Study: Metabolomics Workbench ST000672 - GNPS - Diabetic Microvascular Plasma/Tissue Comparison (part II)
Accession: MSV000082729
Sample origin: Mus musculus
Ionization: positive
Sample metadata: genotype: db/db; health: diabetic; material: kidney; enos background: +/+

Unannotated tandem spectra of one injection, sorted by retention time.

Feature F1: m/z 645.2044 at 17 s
73.0268 15
87.0413 14
89.0567 54
124.0751 19
133.0796 100
146.0869 14
155.0919 13
177.1039 80
199.1160 16
221.1282 40
243.1402 12
265.1525 18
309.1768 13
353.2005 13
643.3743 15
643.4747 17
643.5751 21
643.6755 20

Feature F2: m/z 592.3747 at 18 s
73.0271 26
87.0414 15
89.0570 65
102.0636 14
124.0749 20
133.0801 100
146.0869 17
155.0930 14
168.0987 10
177.1039 79
199.1158 19
221.1277 39
243.1411 12
265.1518 19
309.1780 13
353.2031 12
397.2247 11
590.7134 15

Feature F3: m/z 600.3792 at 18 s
73.0301 23
87.0452 17
89.0614 74
102.0682 15
124.0808 23
133.0858 100
146.0927 17
155.0988 17
177.1113 78
199.1250 17
221.1395 41
265.1633 20
353.2193 14
397.2464 14
415.2499 14
598.6503 17
598.7431 23
600.3798 28

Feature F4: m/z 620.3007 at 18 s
73.0300 17
87.0451 13
89.0612 61
124.0815 20
133.0849 100
146.0922 18
155.0987 12
168.1075 10
177.1116 74
199.1251 17
221.1374 32
243.1510 11
265.1640 21
309.1885 14
353.2160 14
608.3842 12
618.6661 21
620.2998 29

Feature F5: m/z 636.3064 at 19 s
73.0303 17
87.0453 14
89.0610 55
102.0682 13
124.0805 19
133.0861 100
146.0937 16
155.0981 13
177.1122 74
199.1266 18
221.1386 40
265.1658 20
309.1901 14
353.2147 17
547.3297 12
634.6685 12
634.7968 14
636.3086 51

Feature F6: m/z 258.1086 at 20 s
60.0812 7
71.0720 4
86.0937 20
98.9803 7
104.1032 100
124.9942 45
166.0551 10
184.0636 22

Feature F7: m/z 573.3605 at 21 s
87.0442 25
89.0613 72
133.0856 81
146.0986 20
177.1090 36
184.0727 23
221.1424 27
265.1658 36
306.7433 19
314.8565 17
344.2210 18
370.0785 31
397.2416 21
439.2173 18
524.2673 19
564.7899 25
568.8524 72
573.3582 100

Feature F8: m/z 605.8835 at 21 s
89.0610 41
112.8957 36
114.8878 32
133.0861 100
146.0922 37
168.1095 21
175.1064 30
177.1105 85
201.9305 47
221.1387 33
265.1597 24
277.8910 21
405.2482 20
424.6800 20
603.2180 46
603.5231 24
603.9659 73
604.0734 27

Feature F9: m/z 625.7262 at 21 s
89.0575 37
112.8941 100
114.8927 48
133.0842 52
136.9406 27
177.1186 40
234.9158 30
265.1576 36
270.8255 77
292.8760 58
316.9164 39
318.9163 35
320.7132 53
467.0749 26
490.0544 27
526.7498 59
576.7735 41
625.7197 89

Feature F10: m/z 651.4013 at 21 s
112.8944 79
114.8906 29
133.0860 29
136.9391 45
212.8720 20
234.9142 47
270.8227 43
286.8005 23
292.8728 100
294.8703 33
296.0699 24
300.9421 31
309.1905 24
310.8450 29
336.6871 31
470.5689 24
518.6616 23
532.6341 55

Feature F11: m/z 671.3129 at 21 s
112.8964 9
114.8925 6
136.9371 8
234.9126 6
288.7977 5
292.8736 13
294.8711 17
308.8489 4
310.8461 6
390.8445 6
472.8573 6
474.8483 8
475.8508 8
490.8215 7
572.8365 8
573.8365 11
612.1951 7
671.3035 100

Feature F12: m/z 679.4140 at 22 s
112.8944 48
136.9390 63
218.9388 46
234.9192 73
286.8012 46
292.8755 75
294.8676 48
308.8406 36
310.8448 55
316.9177 68
332.8960 35
482.7657 38
482.9270 34
483.7515 64
498.9050 48
580.7358 37
581.7294 100
679.4053 41

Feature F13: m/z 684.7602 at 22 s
112.8958 14
136.9398 13
210.8703 8
218.9417 6
234.9164 20
292.8745 58
308.8488 41
316.9191 14
332.8922 18
390.8522 17
406.8243 6
414.8978 7
488.8261 79
504.8023 10
512.8706 5
586.8026 100
602.7800 4

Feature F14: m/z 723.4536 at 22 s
112.8963 28
136.9387 56
234.9153 100
236.9148 30
292.8718 73
294.8748 53
308.8480 65
310.8487 30
316.9182 52
332.8936 99
334.8911 33
466.7747 27
488.8260 31
490.8205 24
504.7960 23
564.7594 30
586.7938 23
588.7982 36

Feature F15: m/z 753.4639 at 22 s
136.9405 29
234.9156 49
292.8747 14
294.8712 20
308.8458 21
310.8452 20
316.9207 20
332.8929 64
334.8925 17
414.8943 15
488.8264 14
504.8049 20
528.8453 20
572.8288 16
586.7999 18
602.7817 28
626.8311 23
753.4720 100

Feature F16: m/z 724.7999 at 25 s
136.9397 18
234.9161 64
332.8929 100
430.8695 31
528.8460 79
626.8218 88
724.7963 47

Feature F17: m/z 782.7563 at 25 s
112.8958 8
136.9393 13
210.8721 10
234.9162 33
292.8750 45
308.8479 57
316.9224 13
332.8977 35
390.8475 20
406.8311 20
414.8934 13
488.8287 81
504.8014 36
512.8679 16
586.8031 100
602.7837 40
684.7837 46
782.7595 97

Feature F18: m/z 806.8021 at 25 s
136.9395 13
218.9406 8
234.9155 49
316.9182 45
332.8926 82
414.8955 45
430.8701 18
512.8710 79
528.8442 50
610.8472 100
626.8212 47
708.8216 31
806.7990 95

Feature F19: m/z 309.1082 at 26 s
112.8958 87
136.9385 21
153.0329 3
210.8702 24
211.0773 3
227.0756 3
234.9166 4
237.0515 3
249.0504 4
309.1093 100

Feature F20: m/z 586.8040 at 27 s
112.8947 14
136.9416 32
176.8734 20
234.9109 12
283.0899 10
292.8733 65
292.8956 16
308.8506 74
316.9216 13
332.8909 10
341.1342 14
391.0431 15
488.8233 85
489.0383 13
489.0717 13
527.0358 17
582.6454 18
586.8010 100

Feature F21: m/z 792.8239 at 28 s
176.8757 35
234.9150 48
332.8999 57
341.0013 64
438.9781 78
514.8750 31
536.9542 95
596.8110 59
634.8050 35
634.9360 61
650.9029 53
695.2775 73
732.7939 37
732.8790 47
732.9153 59
732.9363 37
788.1722 39
792.8156 100

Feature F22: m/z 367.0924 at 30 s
96.9304 17
136.9410 9
137.0947 9
140.9401 11
181.0692 10
202.9738 11
251.1304 9
268.8339 9
269.0753 9
269.1140 100
269.1776 12
285.1091 51
293.1086 26
293.1439 32
307.0614 33
307.1223 26
309.1083 13
309.1462 13

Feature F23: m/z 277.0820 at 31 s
96.9360 1
98.9772 8
123.1176 1
124.1203 2
156.9383 3
157.0174 18
158.9970 2
159.0311 6
177.1323 1
180.9836 1
194.0367 3
217.1179 4
231.1331 2
259.1640 2
260.1584 3
277.0856 100

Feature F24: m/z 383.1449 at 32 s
112.8969 2
121.0683 2
136.9399 5
139.0215 4
153.0313 3
159.1109 5
180.0569 3
251.0929 2
253.0870 7
253.1154 6
267.0986 2
285.1093 3
300.9423 8
301.0592 2
301.0666 2
323.0775 4
323.1168 5
383.1476 100

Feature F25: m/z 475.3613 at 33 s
100.1122 6
302.1866 3
376.2597 71
475.3634 100

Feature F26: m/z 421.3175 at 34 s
293.1852 3
302.1859 5
376.2583 100
421.3126 48

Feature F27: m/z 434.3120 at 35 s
59.0632 10
88.1137 1
91.0581 1
107.0887 1
119.0844 5
120.0895 4
121.0903 1
135.0784 2
136.0809 1
283.1523 1
352.1587 1
376.2552 2
390.2437 1
417.2164 18
434.3103 100

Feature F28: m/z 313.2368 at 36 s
59.0595 6
91.0557 50
119.0870 6
123.0781 11
125.0939 8
137.0920 8
149.0255 100
159.1139 12
165.1226 5
205.0846 22
229.1561 6
240.1286 5
253.0679 6
255.1784 6
277.2219 5
295.2112 5
295.2249 23
296.1905 15

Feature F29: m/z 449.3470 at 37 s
59.0644 2
74.0990 10
133.0667 11
134.0672 5
280.1255 2
285.1026 1
297.1276 6
298.1350 12
366.2381 2
376.2613 14
389.1504 2
391.1953 1
408.1997 1
414.1985 1
432.1260 1
432.1839 2
432.2086 10
449.3434 100

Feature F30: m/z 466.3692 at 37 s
88.1148 6
89.1216 3
100.1181 2
177.0890 1
184.0760 2
305.1089 9
305.1423 10
431.2267 5
431.2565 4
448.3210 2
449.1831 5
466.3670 100

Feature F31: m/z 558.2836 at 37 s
143.1151 15
169.0955 20
183.1150 17
184.0713 58
195.1144 17
291.2085 21
353.0760 17
383.2518 100
399.2499 80
482.2322 20
522.2667 56
524.2546 21
524.2778 46
524.3096 21
540.2454 21
540.2656 61
540.3077 50
541.3696 50

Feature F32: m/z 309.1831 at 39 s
67.0580 17
98.9839 21
123.0761 12
149.0213 39
189.0332 58
224.1743 48
226.1605 24
248.1627 100
249.0738 67
249.1507 50
263.2017 69
267.1838 52
291.1604 90
291.1769 72
291.2073 54

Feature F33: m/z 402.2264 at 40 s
88.1137 100
119.0502 9
187.0986 4
344.0613 11
344.3116 8
367.2139 8
367.2409 8
367.2726 8
385.1611 4
385.1943 6
385.2401 10
385.2484 4
402.2319 97

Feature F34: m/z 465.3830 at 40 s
59.0664 14
88.1142 100
89.1168 37
184.0689 6
240.1516 9
339.1690 6
366.2868 6
378.2632 22
385.2852 12
404.9880 18
447.2712 10
448.2867 19

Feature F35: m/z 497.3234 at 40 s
88.1136 13
171.1140 1
199.1332 1
377.1372 1
398.2773 1
410.2212 2
415.2169 1
415.2289 1
437.1268 1
437.1858 1
437.2079 1
437.2538 2
495.6564 1
495.7397 1
497.3217 100

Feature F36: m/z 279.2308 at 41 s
67.0582 4
81.0722 4
88.1141 3
95.0869 4
98.9761 100
135.1173 4
149.0241 54
158.9960 63
159.0326 70
173.0518 5
201.0462 36
205.0837 3
219.0166 9
219.0532 21
219.0925 17
261.1862 4
279.2312 38

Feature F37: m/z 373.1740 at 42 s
57.0742 2
59.0649 57
88.1134 8
291.0559 2
338.2711 17
355.2577 4
356.1116 3
356.1324 4
356.1969 3
356.2648 5
373.1717 100

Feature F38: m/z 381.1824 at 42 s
88.1162 2
148.0813 1
173.0656 1
195.1431 2
216.9317 1
216.9494 1
240.2186 1
240.2295 1
260.9498 5
260.9558 1
280.1274 1
299.1673 2
322.2332 1
381.1834 100

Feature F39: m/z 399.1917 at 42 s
59.0619 1
88.1112 1
102.1291 11
136.0720 3
184.0714 3
212.0462 3
256.9641 9
279.1326 4
299.1600 12
338.9485 4
338.9648 23
339.1785 4
341.2194 1
353.1388 9
381.2685 1
382.2020 5
399.1926 100

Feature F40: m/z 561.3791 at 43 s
57.0742 2
89.0626 4
133.0820 3
177.1122 6
184.0750 5
198.0414 4
221.1350 10
277.2105 3
283.1663 3
309.1832 2
327.1799 2
327.1876 6
361.2720 5
496.8502 4
521.3218 4
543.3194 8
552.8626 17
561.3770 100

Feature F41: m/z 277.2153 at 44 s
98.9771 42
98.9909 12
147.1130 8
151.1167 7
157.0184 53
165.0566 11
189.1283 13
193.1253 26
203.0464 13
217.0389 10
217.0811 8
221.1145 32
227.1978 8
231.2182 8
235.1429 8
259.1688 9
259.2188 16
277.2156 100

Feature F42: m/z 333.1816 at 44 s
96.0948 4
136.1196 17
136.9515 16
143.0880 3
149.0601 26
150.0632 45
154.1283 6
191.1813 13
192.1811 10
192.1942 5
209.1936 4
250.1541 6
273.1550 21
298.2328 4
315.1929 9
316.1255 18
333.1829 100

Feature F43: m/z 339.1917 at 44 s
98.9746 7
101.0558 3
158.9961 33
171.1065 4
219.0173 17
219.0549 5
238.1130 5
256.9623 8
256.9785 6
265.1492 2
278.9500 8
279.0580 4
303.2344 1
307.1648 4
321.2210 2
339.1910 100

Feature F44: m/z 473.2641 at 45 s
57.0721 3
59.0636 13
89.0632 3
121.0669 5
133.0878 3
177.1124 7
195.1163 2
221.1425 2
233.1850 2
277.2172 8
295.1671 2
321.2683 2
397.2471 2
408.7456 8
427.1846 8
456.3042 2
464.8115 27
473.2660 100

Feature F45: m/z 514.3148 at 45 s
83.0871 2
88.1119 4
100.1141 12
119.0873 9
184.0739 5
301.1795 2
415.1903 2
415.2125 9
456.2711 3
514.3130 100

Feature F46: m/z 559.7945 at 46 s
133.0804 23
165.0972 51
184.0692 54
206.0543 64
211.0555 57
385.0929 87
411.1136 100
411.1222 40

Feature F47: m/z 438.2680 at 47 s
57.0741 5
208.1203 4
235.1148 4
236.1262 4
239.1482 4
257.9705 6
291.1956 43
309.1928 4
319.1765 34
320.1809 6
337.1845 23
337.2058 7
375.2483 23
385.3037 6
403.3365 13
421.2430 100
421.3379 6
421.3633 6

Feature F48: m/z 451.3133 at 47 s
57.0739 8
89.0612 8
121.0672 9
133.0866 11
165.0905 6
177.1122 6
233.1904 6
235.1296 4
277.2173 9
308.1874 3
371.2336 7
374.2466 4
386.7409 16
434.2346 5
442.7969 41
442.8250 5
443.2971 7
451.3099 100

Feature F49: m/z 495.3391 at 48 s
57.0756 2
59.0630 5
89.0642 4
121.0614 2
133.0865 3
147.0797 2
177.1143 5
184.0756 2
211.1354 2
221.1404 2
277.2180 8
430.7661 7
437.3741 10
476.3042 4
486.8202 20
486.8394 7
487.3154 3
495.3370 100

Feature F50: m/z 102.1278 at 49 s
60.0482 59
60.0841 24
102.1300 100

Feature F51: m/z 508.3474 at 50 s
88.1139 17
184.0735 4
184.0818 2
280.0657 2
449.1626 3
491.2717 3
508.3490 100

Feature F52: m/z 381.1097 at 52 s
172.9420 1
260.9571 2
280.1644 1
321.1325 2
363.2879 1
381.1065 100

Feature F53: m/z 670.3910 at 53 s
184.0721 22
478.3269 1
496.3369 6
652.3771 27
670.3924 100

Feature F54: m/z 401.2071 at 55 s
59.0624 64
88.1144 6
184.0751 3
240.1293 5
296.9546 4
297.0198 3
401.2068 100

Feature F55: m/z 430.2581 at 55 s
88.1134 100
89.0663 4
102.1276 4
121.0701 4
165.0996 4
277.2251 4
413.2149 3
421.2831 5
421.7906 15
430.2589 86

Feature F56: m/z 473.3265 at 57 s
57.0750 3
89.0589 2
121.0639 6
133.0873 6
135.0751 2
165.0914 3
175.0933 4
177.1086 6
233.1916 6
265.1745 2
277.2124 8
279.1526 2
307.1066 2
408.7499 20
412.7463 4
441.2663 2
464.8128 36
473.3254 100

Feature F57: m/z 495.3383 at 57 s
59.0622 5
89.0614 3
121.0659 6
131.0701 3
133.0894 4
165.0909 6
175.0924 3
177.1126 3
184.0737 5
233.1985 5
277.2125 10
331.1554 7
419.3649 3
430.7640 17
435.2269 3
437.3735 9
486.8242 35
495.3385 100

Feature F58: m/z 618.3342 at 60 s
146.9798 1
313.2738 1
435.2709 14
441.2416 2
459.3018 1
477.3217 1
557.4830 2
559.2588 24
600.3212 1
618.3357 100

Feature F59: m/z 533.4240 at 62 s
89.0605 5
121.0649 4
133.0854 10
165.0905 5
177.1118 5
233.1898 6
234.1926 7
277.2156 8
278.2185 14
322.2450 6
403.2320 9
404.2356 24
516.3599 100

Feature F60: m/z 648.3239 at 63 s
162.9538 1
184.0715 3
465.2607 2
507.3331 1
589.2500 15
590.3145 1
603.3984 1
612.3235 1
630.3347 1
648.3207 100

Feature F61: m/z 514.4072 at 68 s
88.1134 35
184.0743 2
351.2582 2
373.2781 1
479.2706 1
512.7806 1
514.4077 100

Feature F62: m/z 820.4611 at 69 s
184.0724 9
478.3286 1
635.3984 1
637.3523 1
704.4132 2
730.4277 2
743.3306 1
756.4502 1
761.3256 1
766.4343 2
784.4362 24
802.3596 1
802.3908 1
802.4495 10
803.4449 2
820.4518 100

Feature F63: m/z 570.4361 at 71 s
100.1125 7
125.0006 4
184.0728 100
185.0747 34
186.0771 20
227.2010 4
429.3106 7
552.3344 16
568.5174 4
570.4346 86

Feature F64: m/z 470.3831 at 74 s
85.0320 2
88.1133 40
132.1368 2
183.0651 1
184.0697 1
185.1257 1
264.2681 2
282.2743 3
329.2711 3
411.2560 8
418.2702 2
436.2688 5
436.2873 9
452.2841 3
470.3821 100

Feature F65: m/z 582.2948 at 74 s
125.0002 4
184.0722 100
397.2945 9
441.3179 5
523.2230 25
580.5226 4
582.2889 42

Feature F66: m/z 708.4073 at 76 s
184.0723 18
277.2155 1
496.3361 1
549.3924 1
567.3775 1
618.3065 1
628.5018 1
649.2739 1
649.3021 1
649.3404 1
672.3867 1
690.3884 6
691.3845 1
691.4553 2
706.1743 1
708.4033 100

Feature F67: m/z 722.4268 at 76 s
133.0857 7
184.0730 100
247.2036 6
291.2250 9
313.2745 5
539.3372 17
636.3953 10
645.3194 6
645.4172 5
661.4457 6
662.2097 5
662.2791 5
662.3772 6
686.3952 36
704.3473 11
704.4070 58
705.4677 43
720.1204 5

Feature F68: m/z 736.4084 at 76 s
184.0731 11
185.0731 1
478.3517 1
496.3480 2
533.3743 2
559.3671 1
595.3849 2
676.2930 2
677.2665 1
677.3124 2
678.3279 1
678.4077 2
678.4398 1
700.3623 2
700.4287 1
718.4060 12
718.4567 1
736.4166 100

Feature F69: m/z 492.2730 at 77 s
86.0989 6
100.1102 5
124.9979 15
147.1241 6
184.0748 42
240.1088 4
251.0556 15
307.1103 4
363.1755 55
419.2296 24
419.2624 14
465.7563 15
475.2902 100
475.3116 10

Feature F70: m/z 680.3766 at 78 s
133.0808 7
184.0726 100
313.2686 6
339.2831 8
478.3148 5
496.3455 9
503.3214 6
520.2906 8
521.3520 5
539.3476 16
620.3638 7
621.2911 12
622.4048 10
644.3648 9
644.4014 5
645.3782 14
662.3883 51
663.3766 14

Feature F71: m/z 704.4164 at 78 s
184.0726 15
313.2921 1
339.2856 1
519.3558 1
521.2920 1
521.3143 1
563.3709 3
626.3347 1
645.2645 1
645.2934 2
645.3192 1
646.3835 1
660.3791 1
668.3517 1
686.3408 2
686.4107 16
702.1785 1
704.4075 100

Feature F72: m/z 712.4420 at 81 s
125.0004 4
184.0732 82
411.2973 4
478.3202 4
496.3418 8
529.3270 6
571.3618 7
594.3752 4
618.3705 74
622.3889 6
636.3560 4
636.3915 9
653.2966 10
653.3284 12
654.3967 100
694.3926 44
694.4349 25
710.1375 4

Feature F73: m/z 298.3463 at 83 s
95.0864 3
158.1889 3
186.2198 4
239.1400 4
250.2498 4
262.2547 5
280.2637 96
298.3454 100

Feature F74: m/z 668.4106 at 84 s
184.0720 42
496.3345 2
527.3550 5
608.3499 7
610.3721 3
632.3879 75
650.3658 5
650.3965 5
668.4065 100
